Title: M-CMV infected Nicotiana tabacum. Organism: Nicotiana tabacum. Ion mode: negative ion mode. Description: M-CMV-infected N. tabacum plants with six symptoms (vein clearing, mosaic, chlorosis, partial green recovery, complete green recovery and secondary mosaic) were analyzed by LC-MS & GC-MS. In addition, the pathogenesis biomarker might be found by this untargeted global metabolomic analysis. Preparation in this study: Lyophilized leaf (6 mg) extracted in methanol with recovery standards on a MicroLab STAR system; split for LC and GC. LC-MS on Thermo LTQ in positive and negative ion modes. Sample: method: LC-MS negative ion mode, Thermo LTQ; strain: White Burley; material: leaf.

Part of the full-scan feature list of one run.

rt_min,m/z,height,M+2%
5.16,607.2,6.7e3,-
5.18,315.3,2.0e4,-
5.19,381.3,6.0e3,-
5.20,321.2,3.1e4,12
5.20,263.3,1.2e4,-
5.20,635.1,9.2e3,9
5.20,264.3,6.2e3,-
5.21,456.7,5.6e4,-
5.21,295.3,5.3e4,-
5.21,293.3,3.0e4,-
5.21,193.2,8.8e3,-
5.21,691.4,6.0e3,16
5.22,633.1,1.1e4,-
5.22,311.3,8.8e3,-
5.22,775.5,7.8e3,-
5.22,277.3,7.6e3,-
5.23,319.3,7.3e3,-
5.24,818.7,8.7e3,-
5.24,621.2,6.7e4,8
5.24,596.5,1.5e4,-
5.24,222.3,1.3e4,-
5.25,199.2,1.2e5,2
5.25,815.7,7.9e4,27
5.27,323.3,7.0e3,-
5.27,295.3,4.7e4,-
5.27,385.3,3.1e4,7
5.27,338.6,8.0e3,-
5.28,277.3,4.2e4,-
5.29,249.3,2.9e4,-
5.29,307.3,1.1e4,-
5.30,265.2,1.9e5,6
5.30,326.9,5.7e4,12
5.30,358.8,3.0e4,10
5.30,901.0,1.2e4,-
5.30,365.5,8.0e3,-
5.30,233.3,6.7e3,-
5.30,663.1,6.3e3,-
5.30,297.3,8.0e4,-
5.30,299.4,2.4e4,-
5.30,634.5,2.0e4,-
